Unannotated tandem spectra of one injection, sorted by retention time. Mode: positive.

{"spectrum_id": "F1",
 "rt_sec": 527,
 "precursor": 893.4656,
 "mz": [551.320,552.318,877.600,283.262,890.565,337.098,468.302,365.133,243.229,893.466,549.294,572.785,193.153,515.389,891.603,325.196,327.257,579.377],
 "y": [1.000,0.317,0.160,0.160,0.114,0.101,0.094,0.090,0.086,0.086,0.075,0.075,0.072,0.068,0.068,0.067,0.063,0.062]}

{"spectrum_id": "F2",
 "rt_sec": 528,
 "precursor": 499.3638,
 "mz": [499.359,497.349,284.272,167.079,399.277,109.101,258.231,259.097,135.050,149.098,403.340,206.122,479.250,125.098,359.249,177.086,270.228,223.021],
 "y": [1.000,0.095,0.091,0.071,0.062,0.061,0.058,0.052,0.051,0.048,0.048,0.046,0.045,0.044,0.042,0.040,0.040,0.039]}

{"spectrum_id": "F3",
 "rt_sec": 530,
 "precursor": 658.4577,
 "mz": [658.456,97.061,643.463,115.071,147.113,175.129,655.432,271.008,168.065,149.065,341.055,395.349,173.109,337.262,303.203,191.103,309.272,418.268],
 "y": [1.000,0.116,0.104,0.102,0.089,0.069,0.068,0.059,0.058,0.057,0.057,0.055,0.055,0.055,0.054,0.053,0.052,0.052]}

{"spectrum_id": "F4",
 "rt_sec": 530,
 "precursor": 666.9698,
 "mz": [665.438,365.134,115.069,325.196,326.203,289.202,666.965,366.133,665.388,231.157,233.174,243.152,175.134,331.204,621.434,664.991,447.281,185.111],
 "y": [1.000,0.471,0.387,0.352,0.214,0.183,0.175,0.161,0.141,0.132,0.123,0.111,0.109,0.102,0.101,0.093,0.090,0.087]}

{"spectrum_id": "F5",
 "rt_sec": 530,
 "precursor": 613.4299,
 "mz": [613.427,310.279,396.368,311.288,317.172,227.176,365.136,203.007,611.449,319.232,397.380,321.072,191.070,281.145,143.022,177.107,280.210,303.167],
 "y": [1.000,0.027,0.026,0.020,0.020,0.019,0.018,0.017,0.015,0.015,0.014,0.014,0.014,0.014,0.014,0.013,0.012,0.012]}

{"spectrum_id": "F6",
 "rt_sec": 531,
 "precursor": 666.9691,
 "mz": [665.435,365.136,325.196,115.072,231.155,366.138,233.177,175.130,291.209,326.203,665.349,214.134,357.256,337.100,347.235,389.247,234.174,387.228],
 "y": [1.000,0.799,0.413,0.206,0.203,0.194,0.157,0.144,0.112,0.099,0.099,0.093,0.090,0.089,0.083,0.077,0.072,0.071]}

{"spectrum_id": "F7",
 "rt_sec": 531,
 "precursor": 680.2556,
 "mz": [365.134,337.104,366.138,338.109],
 "y": [1.000,0.459,0.184,0.089]}

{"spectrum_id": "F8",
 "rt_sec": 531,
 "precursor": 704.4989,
 "mz": [365.134,687.478,701.481,366.134,337.101,688.485,702.494,704.494,702.455,175.136,542.447,689.485,377.325,233.171,117.086,163.075,273.233,273.185],
 "y": [1.000,0.520,0.285,0.170,0.156,0.134,0.127,0.119,0.092,0.092,0.091,0.091,0.080,0.079,0.074,0.073,0.063,0.062]}

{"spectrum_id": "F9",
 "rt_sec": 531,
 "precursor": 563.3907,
 "mz": [207.133,309.276,165.086,267.155,310.284,207.099,325.188,251.125,561.371,149.057,193.044,318.157,249.138,215.125,337.224,110.102,166.087,155.102],
 "y": [1.000,0.516,0.233,0.194,0.152,0.130,0.115,0.113,0.081,0.074,0.072,0.072,0.068,0.063,0.062,0.055,0.055,0.053]}

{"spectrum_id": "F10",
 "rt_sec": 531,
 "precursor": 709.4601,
 "mz": [365.134,709.464,366.137,707.394,357.263,707.482,337.099,367.141,706.473,706.397,151.146,338.109,279.054,193.119,195.101,227.116],
 "y": [1.000,0.799,0.264,0.182,0.140,0.086,0.078,0.068,0.067,0.064,0.050,0.047,0.042,0.041,0.041,0.041]}

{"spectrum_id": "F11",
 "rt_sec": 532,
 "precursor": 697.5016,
 "mz": [309.277,117.089,175.132,233.173,310.282,367.064,695.433,423.127,695.388,679.487,234.175,221.130,309.227,291.215,505.338,407.296,176.131,621.406],
 "y": [1.000,0.409,0.372,0.341,0.239,0.236,0.203,0.163,0.139,0.137,0.129,0.126,0.117,0.108,0.104,0.103,0.086,0.080]}

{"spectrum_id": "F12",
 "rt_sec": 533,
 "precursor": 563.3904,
 "mz": [309.277,207.133,310.278,207.098,251.124,208.140],
 "y": [1.000,0.282,0.136,0.058,0.047,0.045]}

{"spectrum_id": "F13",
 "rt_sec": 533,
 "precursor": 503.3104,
 "mz": [503.309,373.172,429.233,243.039,271.104,213.111,299.100,469.343,161.032,501.360,159.014,177.029,374.176,500.363,329.173,244.040,430.232,314.276],
 "y": [1.000,0.779,0.629,0.613,0.421,0.306,0.289,0.173,0.170,0.127,0.125,0.125,0.125,0.116,0.115,0.110,0.105,0.097]}

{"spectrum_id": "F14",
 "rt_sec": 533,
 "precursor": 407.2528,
 "mz": [136.996,164.991,183.002,283.260,137.998,284.270,118.983],
 "y": [1.000,0.787,0.271,0.147,0.096,0.075,0.052]}

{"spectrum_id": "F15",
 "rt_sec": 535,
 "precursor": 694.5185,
 "mz": [117.086,175.128,233.174,337.103,291.213,349.255,309.276,505.336,447.289,367.267,115.072,204.147,389.249,157.118,186.119,215.160,563.377,234.172],
 "y": [1.000,0.951,0.753,0.614,0.416,0.401,0.364,0.361,0.266,0.261,0.227,0.213,0.195,0.187,0.187,0.183,0.180,0.175]}

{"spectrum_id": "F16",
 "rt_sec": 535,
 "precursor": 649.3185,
 "mz": [337.103,649.320,338.106,309.276,267.012,593.254],
 "y": [1.000,0.176,0.155,0.095,0.056,0.051]}

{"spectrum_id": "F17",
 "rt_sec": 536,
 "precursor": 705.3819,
 "mz": [705.381,365.134,366.137,703.445,621.417,649.331,337.102,351.067,323.076,325.209,687.484,702.475,688.484,505.333,231.059,277.209,369.073,703.371],
 "y": [1.000,0.647,0.104,0.076,0.071,0.071,0.069,0.069,0.051,0.050,0.049,0.046,0.046,0.044,0.044,0.043,0.041,0.041]}

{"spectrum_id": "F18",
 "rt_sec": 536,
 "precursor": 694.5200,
 "mz": [175.129,233.173,117.087,337.100,291.218,349.260,447.289,407.292,389.246,157.121,186.123,115.070,465.335,505.336,215.159,157.100,270.707,425.308],
 "y": [1.000,0.908,0.607,0.451,0.441,0.317,0.315,0.288,0.262,0.249,0.249,0.224,0.224,0.202,0.188,0.168,0.167,0.164]}

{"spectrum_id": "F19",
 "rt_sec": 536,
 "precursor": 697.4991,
 "mz": [117.087,175.130,233.173,291.214,389.252,115.071,367.068,423.122,186.119,479.191,447.293,215.141,99.076,157.120,349.259,505.333,553.264,425.310],
 "y": [1.000,0.734,0.732,0.359,0.274,0.272,0.249,0.240,0.232,0.225,0.214,0.209,0.208,0.207,0.198,0.198,0.187,0.182]}

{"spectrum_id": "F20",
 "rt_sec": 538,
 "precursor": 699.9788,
 "mz": [699.976,423.125,389.247,233.172,367.065,175.128,479.187,505.328,117.089,553.266,447.296,679.455,563.371,244.165,371.236,349.055,234.177,331.214],
 "y": [1.000,0.817,0.810,0.543,0.493,0.488,0.482,0.386,0.360,0.343,0.339,0.294,0.251,0.249,0.236,0.234,0.226,0.222]}

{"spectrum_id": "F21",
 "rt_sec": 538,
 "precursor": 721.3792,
 "mz": [721.375,665.316,719.464,337.105,719.358,591.241,666.323,315.032,701.495,533.307,325.198,719.396,325.232,149.055,309.184,189.096,605.337,547.368],
 "y": [1.000,0.142,0.115,0.098,0.080,0.067,0.064,0.062,0.058,0.053,0.053,0.050,0.048,0.045,0.045,0.043,0.042,0.041]}

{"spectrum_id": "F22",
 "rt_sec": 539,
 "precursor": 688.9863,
 "mz": [687.416,117.085,175.131,233.174,686.460,337.098,133.085,157.120,262.197,291.214,447.292,526.444,685.483,176.136,389.245,369.083,426.149,153.114],
 "y": [1.000,0.413,0.367,0.289,0.273,0.228,0.225,0.197,0.177,0.168,0.146,0.141,0.136,0.126,0.113,0.111,0.103,0.102]}

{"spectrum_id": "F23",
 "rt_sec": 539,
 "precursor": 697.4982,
 "mz": [117.088,233.173,175.130,157.119,331.207,447.291,349.253,291.216,389.254,186.123,407.298,423.127,497.199,115.072,479.186,367.070,697.493,371.242],
 "y": [1.000,0.998,0.980,0.647,0.614,0.591,0.560,0.550,0.485,0.472,0.434,0.398,0.331,0.311,0.303,0.289,0.286,0.284]}

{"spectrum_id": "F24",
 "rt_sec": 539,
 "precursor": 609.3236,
 "mz": [327.224,609.319,553.265,309.276,479.261,554.262,328.226,497.194,395.365,413.374,607.420,423.119,405.186,380.209,365.136,507.276,396.368,479.190],
 "y": [1.000,0.940,0.423,0.398,0.166,0.141,0.111,0.104,0.090,0.082,0.076,0.075,0.074,0.074,0.068,0.064,0.062,0.059]}

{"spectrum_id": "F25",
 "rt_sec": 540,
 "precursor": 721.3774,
 "mz": [721.376,337.100,665.311,309.280,719.490,397.233,317.213,538.469,719.433,718.460,262.088,145.086,113.057,361.167,371.246,265.097,379.255,417.398],
 "y": [1.000,0.112,0.103,0.076,0.069,0.064,0.061,0.049,0.049,0.047,0.046,0.045,0.044,0.044,0.044,0.043,0.042,0.042]}

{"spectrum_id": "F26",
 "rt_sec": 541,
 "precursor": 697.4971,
 "mz": [175.128,117.087,423.124,233.173,115.071,291.213,505.323,447.288,173.113,309.226,479.192,506.332,367.263,695.386,227.120,421.112,367.057,215.140],
 "y": [1.000,0.566,0.503,0.479,0.309,0.288,0.269,0.255,0.248,0.229,0.226,0.205,0.202,0.188,0.187,0.174,0.174,0.170]}

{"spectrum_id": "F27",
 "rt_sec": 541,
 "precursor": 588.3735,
 "mz": [237.000,255.011,209.005,190.995,238.004,311.076,256.017,165.016],
 "y": [1.000,0.667,0.531,0.180,0.114,0.108,0.077,0.054]}

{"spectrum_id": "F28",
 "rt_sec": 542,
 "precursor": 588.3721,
 "mz": [237.001,209.006,255.012,190.995,238.004,165.014,256.014,311.075],
 "y": [1.000,0.535,0.489,0.188,0.127,0.109,0.077,0.057]}

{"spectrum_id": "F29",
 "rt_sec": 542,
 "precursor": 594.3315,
 "mz": [594.333,537.265,538.265,481.208,591.333,463.190,391.206,113.055,592.401,91.048,592.334,411.355,311.213,491.258,591.406,203.180,533.372,89.056],
 "y": [1.000,0.574,0.266,0.227,0.208,0.204,0.170,0.107,0.098,0.092,0.087,0.086,0.078,0.076,0.076,0.072,0.071,0.070]}

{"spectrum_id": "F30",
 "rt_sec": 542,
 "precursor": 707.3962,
 "mz": [707.397,365.134,705.375,366.138,337.102,705.466,687.476,165.083,95.084,679.455,395.292,359.209,575.248,365.090,417.247,407.200,337.033,705.312],
 "y": [1.000,0.683,0.455,0.167,0.167,0.106,0.083,0.049,0.047,0.046,0.038,0.037,0.036,0.036,0.035,0.035,0.033,0.033]}

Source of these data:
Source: Homo sapiens
Acquired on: maXis
Study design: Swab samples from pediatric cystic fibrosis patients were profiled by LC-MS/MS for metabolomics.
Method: maXis LC-MS/MS
Clinical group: pediatric cystic fibrosis
Dataset: Pediatric CF samples
Tags: Cystic fibrosis, pediatric
